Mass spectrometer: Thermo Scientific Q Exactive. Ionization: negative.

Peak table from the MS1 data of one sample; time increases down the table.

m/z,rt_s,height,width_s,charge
143.916,64,2.7e5,5,-
161.936,64,2.4e5,5,-
117.929,64,2.1e5,8,-
142.925,64,1.4e5,5,-
204.942,64,7.3e4,4,-
141.928,64,3.5e4,4,-
162.934,65,6.3e4,5,-
182.921,66,1.1e5,4,-
168.013,66,7.1e4,4,-
124.984,66,6.4e4,5,-
100.926,66,4.0e4,4,-
156.945,66,5.0e4,5,-
626.271,66,4.9e4,3,-
672.150,67,1.5e5,3,-
118.927,67,5.8e4,5,-
598.130,67,2.1e5,3,-
524.111,67,1.3e5,2,-
735.119,67,1.2e5,5,-
464.303,67,1.1e5,3,-
443.318,68,2.2e5,7,-
443.247,68,1.7e5,7,-
483.222,68,1.5e5,3,-
507.085,68,1.4e5,4,-
581.049,68,1.3e5,6,-
455.318,68,1.3e5,6,-
433.140,68,1.3e5,6,-
866.505,68,8.1e4,3,-
621.110,68,7.8e4,3,-
329.161,68,4.4e4,9,-
457.226,68,3.5e5,3,-
250.145,68,3.4e5,7,-
607.094,68,3.3e5,5,-
343.170,68,2.9e5,7,-
421.227,68,1.4e5,5,-
484.213,68,1.1e5,2,-
803.559,68,9.3e4,3,-
437.290,68,9.0e4,5,-
445.084,68,8.8e4,2,-
400.306,68,8.2e4,4,-
234.158,68,7.5e4,5,-
351.166,68,6.9e4,5,-
455.191,69,2.3e5,5,-
507.030,69,2.1e5,6,-
671.107,69,1.8e5,5,-
543.081,69,1.7e5,4,-
456.182,69,1.5e5,5,-
363.202,69,1.2e5,10,-
404.301,69,1.1e5,5,-
426.291,69,1.1e5,5,-
321.210,69,9.3e4,3,-
379.197,69,7.5e4,3,-
287.150,69,6.9e4,5,-
395.275,70,2.7e5,10,-
150.009,70,2.6e5,6,-
413.291,70,2.1e5,6,-
672.137,70,2.1e5,4,-
242.056,70,1.9e5,7,-
167.020,70,1.6e5,6,-
722.598,70,1.4e5,6,-
337.205,70,1.3e5,3,-
669.163,70,1.3e5,3,-
427.287,70,2.7e5,7,1
353.200,70,2.6e5,5,-
864.575,70,2.4e5,5,1
357.014,70,2.3e5,6,-
205.160,70,2.2e5,7,-
74.990,70,2.1e5,5,-
866.591,70,2.0e5,3,-
479.069,70,1.4e5,3,-
418.602,70,1.4e5,5,-
655.421,70,1.1e5,7,-
713.574,70,1.1e5,5,-
91.957,70,9.7e4,5,-
653.301,70,9.2e4,3,-
493.085,70,8.9e4,2,-
511.043,70,8.9e4,3,-
344.174,70,8.7e4,5,-
391.197,70,7.9e4,5,-
173.025,70,7.5e4,3,-
100.737,70,7.1e4,4,-
298.047,71,3.9e5,6,-
415.287,71,3.3e5,7,1
413.272,71,2.6e5,6,-
466.302,71,2.1e5,4,-
451.306,71,1.7e5,7,-
431.032,71,1.7e5,6,-
395.244,71,1.5e5,6,-
372.275,71,1.3e5,5,-
523.079,71,1.2e5,5,-
282.995,71,1.2e5,6,-
352.213,71,1.2e5,7,-
451.022,71,1.1e5,3,-
222.922,71,8.4e4,6,-
315.058,71,2.8e5,5,-
339.327,71,1.6e5,3,-
432.221,71,1.4e5,2,-
461.312,71,9.9e4,4,-
816.576,72,3.6e5,3,1
445.199,72,3.2e5,5,-
405.286,72,2.4e5,3,-
467.243,72,1.9e5,5,-
376.271,72,1.8e5,5,-
438.243,72,1.7e5,9,-
249.150,72,1.5e5,6,-
361.045,72,1.2e5,6,-
367.358,72,1.2e5,3,-
316.079,72,8.7e4,5,-
233.155,72,3.5e5,11,-
433.011,72,2.8e5,5,-
358.993,72,2.7e5,3,-
377.004,72,2.6e5,3,-
375.025,72,2.5e5,6,-
309.280,72,2.3e5,2,-
685.542,72,1.4e5,7,-
237.150,72,1.3e5,3,-
300.026,73,3.9e5,7,-
343.285,73,3.7e5,3,-
301.006,73,3.2e5,3,-
221.155,73,2.5e5,9,-
297.280,73,2.2e5,2,-
339.291,73,2.1e5,3,-
486.080,73,1.9e5,2,-
356.190,73,1.6e5,2,-
261.134,73,1.2e5,13,-
241.039,73,3.2e5,5,-
265.075,73,2.7e5,9,-
241.217,73,2.2e5,3,-
305.161,73,1.9e5,10,-
341.270,73,1.1e5,3,-
359.207,73,8.3e4,6,-
258.153,74,3.6e5,3,-
213.150,74,3.2e5,7,-
578.346,74,2.6e5,3,-
313.238,74,2.3e5,3,-
330.174,74,2.2e5,3,-
168.989,74,2.0e5,7,-
311.223,74,1.9e5,3,-
480.309,74,1.9e5,3,-
253.144,74,1.8e5,10,-
295.228,74,1.7e5,3,-
229.144,74,1.7e5,6,-
287.150,74,1.4e5,8,-
227.129,74,1.3e5,11,-
285.134,74,1.2e5,6,-
241.181,74,1.2e5,3,-
256.996,74,1.2e5,9,-
389.218,74,1.1e5,9,-
226.007,74,1.1e5,9,-
405.213,74,1.0e5,8,-
373.187,74,1.0e5,10,-
257.176,74,9.7e4,7,-
287.186,74,9.4e4,4,-
215.165,74,7.4e4,9,-
273.134,75,3.7e5,9,-
97.066,75,3.6e5,10,-
299.202,75,3.1e5,5,-
195.139,75,3.0e5,5,-
317.160,75,2.8e5,10,-
201.113,75,2.7e5,10,-
333.155,75,2.7e5,7,-
275.150,75,2.5e5,10,-
229.108,75,2.4e5,9,-
269.139,75,2.3e5,10,-
331.176,75,2.3e5,5,-
276.127,75,2.3e5,3,-
257.139,75,2.3e5,9,-
309.170,75,2.2e5,3,-
285.207,75,2.1e5,3,-
349.187,75,1.9e5,8,-
361.182,75,1.9e5,4,-
347.171,75,1.9e5,7,-
241.145,75,1.7e5,5,-
247.119,75,1.7e5,9,-
236.105,75,1.6e5,4,-
283.192,75,1.5e5,3,-
272.169,75,1.4e5,3,-
231.124,75,1.3e5,10,-
257.103,75,1.3e5,13,-
391.198,75,1.2e5,7,-
223.798,75,1.2e5,10,-
243.160,75,1.2e5,6,-
207.139,75,1.2e5,10,-
271.191,75,1.1e5,3,-
235.119,75,1.1e5,9,-
240.106,75,1.1e5,7,-
307.140,75,1.1e5,8,-
285.171,75,1.1e5,6,-
213.113,75,1.0e5,13,-
351.166,75,9.8e4,3,-
153.092,75,8.5e4,7,-
180.034,75,8.1e4,11,-
171.066,75,3.9e5,10,-
291.145,75,3.9e5,9,-
148.906,75,3.7e5,5,-
245.103,75,3.4e5,9,-
454.188,75,3.3e5,9,-
289.129,75,3.3e5,9,-
159.939,75,2.9e5,8,-
239.129,75,2.7e5,6,-
114.936,75,2.6e5,5,-
